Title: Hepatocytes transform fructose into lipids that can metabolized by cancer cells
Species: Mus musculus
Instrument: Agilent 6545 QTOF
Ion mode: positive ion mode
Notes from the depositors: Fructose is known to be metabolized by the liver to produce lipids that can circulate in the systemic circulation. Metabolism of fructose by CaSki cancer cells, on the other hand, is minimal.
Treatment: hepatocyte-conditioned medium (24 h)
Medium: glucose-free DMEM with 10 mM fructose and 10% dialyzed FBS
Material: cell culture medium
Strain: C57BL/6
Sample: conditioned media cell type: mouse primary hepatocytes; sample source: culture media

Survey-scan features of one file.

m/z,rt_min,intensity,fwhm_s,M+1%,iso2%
214.9,11.00,4.2e2,12,-,-
236.9,11.01,3.2e2,12,-,-
748.8,11.02,3.9e2,4,-,-
946.8,11.04,3.6e2,17,-,-
610.8,11.04,3.5e2,10,-,-
748.8,11.05,3.3e2,5,-,-
716.4,11.06,3.4e2,8,-,-
358.3,11.09,4.0e2,6,-,-
484.4,11.12,3.2e2,3,-,-
660.5,11.13,5.5e2,87,-,-
682.0,11.13,4.3e2,13,-,-
654.8,11.13,4.1e2,6,-,-
748.8,11.14,4.4e2,2,-,-
440.4,11.16,3.1e2,11,-,-
628.2,11.19,3.6e2,3,-,-
892.5,11.19,3.0e2,6,-,-
848.5,11.20,4.6e2,52,-,-
860.7,11.20,3.9e2,12,-,-
1012.7,11.20,3.7e2,13,-,-
703.5,11.20,2.8e2,7,-,-
1036.8,11.21,4.1e2,7,-,-
716.4,11.23,3.7e2,16,-,-
858.7,11.23,3.4e2,20,-,-
723.6,11.23,3.3e2,4,-,-
473.4,11.23,3.0e2,5,-,-
527.9,11.24,5.1e2,12,-,-
880.7,11.24,2.9e2,11,-,-
224.9,11.26,2.7e2,5,-,-
236.9,11.28,3.9e2,17,-,-
1012.7,11.28,2.9e2,4,-,-
1034.7,11.29,3.0e2,4,-,-
748.7,11.30,3.2e2,3,-,-
993.8,11.30,3.1e2,5,-,-
992.7,11.33,4.5e2,9,-,-
660.0,11.33,3.4e2,4,-,-
936.6,11.33,2.7e2,3,-,-
505.9,11.34,5.4e2,7,-,-
440.4,11.34,3.8e2,3,-,-
340.4,11.34,5.8e2,13,-,-
638.0,11.34,2.9e2,2,-,-
892.5,11.37,3.3e2,5,-,-
632.8,11.38,3.1e2,4,-,-
703.5,11.39,2.6e2,7,-,-
412.9,11.40,3.9e2,13,-,-
1012.7,11.41,3.3e2,4,-,-
473.4,11.41,2.8e2,3,-,-
748.8,11.42,3.9e2,10,-,-
484.4,11.43,4.3e2,37,-,-
616.0,11.43,4.2e2,12,-,-
681.5,11.43,2.7e2,4,-,-
772.6,11.45,3.3e2,7,-,-
659.5,11.48,4.1e2,5,-,-
716.4,11.48,3.1e2,19,-,-
748.8,11.49,3.7e2,5,-,-
816.6,11.49,3.3e2,7,-,-
880.7,11.51,2.8e2,6,-,-
440.5,11.52,3.4e2,2,-,-
632.8,11.52,3.4e2,12,-,-
704.5,11.53,3.2e2,17,-,-
461.4,11.53,3.5e2,4,-,-
440.4,11.54,3.9e2,14,-,-
571.9,11.54,3.6e2,4,-,-
1012.7,11.54,3.3e2,4,-,-
236.9,11.55,3.2e2,4,-,-
760.5,11.56,4.0e2,44,-,-
527.9,11.56,3.9e2,3,-,-
748.8,11.57,4.1e2,5,-,-
892.5,11.58,3.4e2,13,-,-
479.4,11.59,4.9e2,5,-,-
492.4,11.60,4.1e2,7,-,-
638.0,11.60,3.5e2,3,-,-
654.8,11.62,2.6e2,3,-,-
214.9,11.63,4.4e2,10,-,-
505.4,11.65,4.3e2,14,-,-
748.7,11.66,3.4e2,10,-,-
992.7,11.66,2.6e2,5,-,-
772.6,11.68,3.7e2,9,-,-
968.8,11.68,3.6e2,3,-,-
864.5,11.69,2.8e2,4,-,-
324.3,11.73,4.7e2,5,-,-
880.7,11.75,2.9e2,6,-,-
224.9,11.75,2.8e2,4,-,-
236.9,11.76,2.9e2,3,-,-
610.8,11.77,3.3e2,7,-,-
968.8,11.77,3.0e2,19,-,-
616.0,11.78,2.3e2,3,-,-
748.8,11.79,3.4e2,10,-,-
259.2,11.82,5.1e2,6,-,-
354.3,11.82,4.7e2,5,-,-
473.4,11.83,4.1e2,6,-,-
748.7,11.83,3.5e2,8,-,-
236.9,11.83,3.3e2,7,-,-
412.9,11.83,3.1e2,6,-,-
593.4,11.84,3.7e2,2,-,-
948.7,11.84,2.6e2,3,-,-
505.4,11.85,2.8e2,2,-,-
388.3,11.86,4.9e2,5,-,-
214.9,11.86,3.2e2,6,-,-
224.9,11.88,3.4e2,7,-,-
571.9,11.88,2.9e2,7,-,-
804.5,11.89,4.3e2,84,-,-
632.8,11.90,2.5e2,9,-,-
478.4,11.94,3.1e2,6,-,-
286.9,11.96,3.7e2,9,-,-
848.5,11.96,3.7e2,5,-,-
549.4,11.97,3.1e2,8,-,-
484.4,11.97,3.6e2,4,-,-
716.4,11.97,3.5e2,18,-,-
723.6,12.00,3.8e2,4,-,-
236.9,12.00,3.6e2,4,-,-
593.4,12.03,4.0e2,9,-,-
286.9,12.04,3.4e2,7,-,-
748.7,12.05,3.7e2,11,-,-
760.5,12.06,5.1e2,84,-,-
236.9,12.10,4.6e2,19,-,-
792.8,12.11,4.9e2,13,-,-
704.5,12.12,3.6e2,3,-,-
880.7,12.13,2.4e2,4,-,-
610.8,12.15,3.0e2,2,-,-
892.5,12.16,3.8e2,17,-,-
632.8,12.16,2.6e2,2,-,-
458.4,12.17,5.4e2,5,-,-
716.4,12.17,3.6e2,15,-,-
214.9,12.18,3.8e2,18,-,-
484.4,12.18,3.2e2,9,-,-
615.5,12.18,2.8e2,6,-,-
748.7,12.20,3.3e2,12,-,-
660.8,12.21,5.8e2,28,-,-
792.8,12.21,4.9e2,11,-,-
550.9,12.21,4.1e2,27,-,-
1095.6,12.21,3.6e2,11,-,-
672.4,12.25,2.5e2,2,-,-
1094.5,12.26,4.1e2,12,-,-
214.9,12.28,3.1e2,4,-,-
858.7,12.30,3.7e2,25,-,-
848.5,12.31,4.7e2,80,-,-
659.5,12.31,3.2e2,5,-,-
528.4,12.33,4.6e2,9,-,-
572.4,12.35,4.4e2,82,-,-
750.5,12.36,3.8e2,3,-,-
1263.6,12.36,4.7e2,4,-,-
728.6,12.40,3.4e2,8,-,-
236.9,12.45,3.3e2,2,-,-
1095.5,12.45,2.8e2,2,-,-
748.6,12.46,3.4e2,8,-,-
214.9,12.48,3.0e2,5,-,-
792.8,12.50,4.0e2,15,-,-
704.5,12.50,3.6e2,9,-,-
716.4,12.55,3.2e2,20,-,-
728.6,12.55,2.4e2,5,-,-
704.5,12.56,3.1e2,2,-,-
804.5,12.62,4.4e2,59,-,-
597.5,12.62,4.0e2,5,-,-
385.2,12.63,4.0e2,4,-,-
528.4,12.64,4.1e2,44,-,-
484.4,12.65,4.8e2,23,-,-
483.4,12.65,4.3e2,4,-,-
430.4,12.65,4.1e2,7,-,-
286.9,12.65,3.1e2,10,-,-
640.5,12.67,3.3e2,9,-,-
748.8,12.67,3.0e2,4,-,-
356.4,12.68,4.3e2,3,-,-
615.6,12.68,3.5e2,3,-,-
858.7,12.68,3.2e2,17,-,-
645.6,12.69,4.5e2,4,-,-
307.3,12.70,5.0e2,4,-,-
412.9,12.70,3.9e2,10,-,-
391.3,12.70,3.5e2,4,-,-
632.8,12.70,3.5e2,13,-,-
654.8,12.70,3.2e2,10,-,-
302.2,12.70,5.7e2,6,-,-
276.3,12.70,5.6e2,4,-,-
456.8,12.70,4.5e2,107,-,-
550.9,12.70,3.7e2,9,-,-
792.8,12.71,5.3e2,13,-,-
1095.5,12.72,5.1e2,5,-,-
236.9,12.72,5.1e2,13,-,-
281.3,12.72,3.9e2,3,-,-
304.9,12.72,2.9e2,7,-,-
641.6,12.73,4.0e2,2,-,-
214.9,12.74,5.2e2,10,-,-
391.3,12.74,3.5e2,4,-,-
593.6,12.76,5.0e2,16,-,-
617.6,12.77,4.7e2,2,-,-
377.3,12.77,4.3e2,11,-,-
167.1,12.79,5.1e2,7,-,-
425.4,12.79,3.8e2,5,-,-
672.4,12.79,3.5e2,7,-,-
181.2,12.81,4.6e2,6,-,-
177.2,12.81,3.8e2,6,-,-
792.7,12.81,3.7e2,3,-,-
153.1,12.82,4.9e2,7,-,-
223.2,12.82,3.5e2,4,-,-
936.6,12.82,3.1e2,4,-,-
514.3,12.83,5.6e2,5,-,-
163.1,12.83,5.2e2,5,-,-
265.3,12.83,4.7e2,13,-,-
422.3,12.83,4.1e2,7,-,-
224.9,12.84,5.5e2,24,-,-
251.2,12.84,4.6e2,3,-,-
